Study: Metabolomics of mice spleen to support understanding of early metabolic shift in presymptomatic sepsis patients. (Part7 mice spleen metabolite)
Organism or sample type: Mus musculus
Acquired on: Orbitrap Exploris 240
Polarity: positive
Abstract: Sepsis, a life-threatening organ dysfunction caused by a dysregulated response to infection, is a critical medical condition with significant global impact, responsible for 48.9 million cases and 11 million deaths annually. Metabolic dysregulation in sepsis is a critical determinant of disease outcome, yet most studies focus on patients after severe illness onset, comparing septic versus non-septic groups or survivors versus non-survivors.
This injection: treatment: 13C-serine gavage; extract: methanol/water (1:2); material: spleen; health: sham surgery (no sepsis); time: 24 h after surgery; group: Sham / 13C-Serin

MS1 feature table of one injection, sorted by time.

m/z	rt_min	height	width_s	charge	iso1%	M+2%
435.281	5.88	1.4e6	3	1	19	-
585.851	5.88	1.3e6	3	2	55	-
457.263	5.88	7.5e5	2	-	-	-
235.111	5.88	5.4e5	3	-	-	-
459.748	5.88	3.9e5	3	-	-	-
657.376	5.88	3.4e5	3	-	-	-
255.131	5.89	2.6e6	3	1	12	-
306.145	5.89	2.3e6	3	-	-	-
384.772	5.89	1.6e6	3	2	44	-
290.171	5.89	1.1e6	3	-	-	-
215.139	5.89	8.4e5	3	-	-	-
256.850	5.89	6.5e5	2	3	48	-
312.153	5.89	4.9e5	3	-	-	-
531.775	5.89	4.8e5	3	2	50	-
502.299	5.89	4.5e5	3	-	-	-
312.192	5.89	4.5e5	4	1	22	-
502.257	5.89	4.4e5	3	2	80	-
300.217	5.89	4.4e5	3	-	-	-
187.144	5.89	3.5e5	3	-	-	-
381.211	5.90	1.7e6	3	-	-	-
544.322	5.90	1.5e6	3	2	64	-
424.699	5.90	7.3e5	3	2	54	-
438.254	5.90	6.8e5	3	2	47	-
417.782	5.90	4.2e5	3	2	56	-
550.317	5.90	3.7e5	3	-	-	-
415.255	5.90	3.2e5	4	-	-	-
629.356	5.90	3.2e5	4	-	-	-
561.361	5.90	3.1e5	3	-	-	-
669.869	5.90	2.7e5	4	-	-	-
281.099	5.91	2.4e6	3	-	-	-
594.026	5.91	2.2e6	3	3	91	-
333.192	5.91	1.4e6	3	1	20	-
547.809	5.91	1.2e6	3	2	69	-
320.124	5.91	1.2e6	3	-	-	-
318.202	5.91	1.1e6	3	-	-	-
792.249	5.91	8.1e5	3	-	-	-
660.376	5.91	6.5e5	3	-	-	-
792.449	5.91	6.5e5	3	-	-	-
660.208	5.91	6.2e5	3	3	88	-
528.788	5.91	5.4e5	3	2	70	-
393.212	5.91	4.8e5	3	-	-	-
340.184	5.91	4.7e5	3	-	-	-
550.116	5.91	4.6e5	3	-	-	-
791.848	5.91	4.4e5	3	1	33	-
300.192	5.91	4.3e5	5	1	22	-
730.385	5.91	3.9e5	3	-	-	-
446.022	5.91	3.5e5	3	-	-	-
445.771	5.91	3.5e5	4	-	-	-
792.649	5.91	3.4e5	3	-	-	-
269.160	5.91	3.1e5	3	-	-	-
792.048	5.92	7.3e5	3	-	-	-
436.237	5.92	7.3e5	4	2	49	-
253.128	5.92	5.8e5	3	-	-	-
330.179	5.92	4.9e5	2	-	-	-
734.743	5.92	4.0e5	3	3	108	-
527.355	5.92	3.3e5	3	-	-	-
666.057	5.92	3.1e5	2	-	-	-
795.051	5.92	2.8e5	3	-	-	-
439.224	5.93	2.7e6	3	2	50	-
276.181	5.93	1.4e6	3	-	-	-
304.187	5.93	1.4e6	3	-	-	-
345.145	5.93	9.6e5	3	-	-	-
326.169	5.93	5.8e5	3	-	-	-
113.060	5.93	4.5e5	4	-	-	-
327.202	5.93	3.1e5	3	-	-	-
159.102	5.93	3.0e5	3	-	-	-
313.122	5.94	1.9e6	4	1	16	-
304.150	5.94	1.8e6	3	1	12	-
261.090	5.94	1.7e6	3	-	-	-
466.274	5.94	1.0e6	3	2	46	-
476.248	5.94	5.5e5	3	-	-	-
470.236	5.94	5.4e5	3	-	-	-
380.229	5.94	4.2e5	3	-	-	-
246.091	5.94	3.7e5	3	-	-	-
534.349	5.94	2.9e5	5	-	-	-
253.152	5.95	2.3e6	3	-	-	-
518.355	5.95	1.7e6	3	-	-	-
310.174	5.95	1.5e6	3	-	-	-
483.315	5.95	9.0e5	3	-	-	-
328.187	5.95	6.4e5	3	-	-	-
213.160	5.95	6.0e5	8	-	-	-
232.168	5.95	3.6e5	3	-	-	-
185.165	5.95	2.9e5	3	-	-	-
361.198	5.97	2.5e6	3	1	18	-
199.144	5.97	1.9e6	3	-	-	-
442.747	5.97	1.2e6	4	2	57	-
357.213	5.97	9.3e5	3	-	-	-
365.182	5.97	6.7e5	4	2	54	-
580.692	5.97	6.2e5	3	3	103	-
623.036	5.97	5.0e5	3	3	122	-
250.094	5.97	3.2e5	3	-	-	-
692.373	5.97	2.9e5	6	3	108	-
462.288	5.98	2.6e6	3	2	54	-
283.126	5.98	1.4e6	3	-	-	-
463.781	5.98	1.4e6	3	2	40	-
463.531	5.98	1.2e6	3	2	55	-
325.139	5.98	1.1e6	3	1	17	-
330.202	5.98	9.9e5	3	-	-	-
369.213	5.98	8.2e5	3	-	-	-
246.145	5.98	7.1e5	3	-	-	-
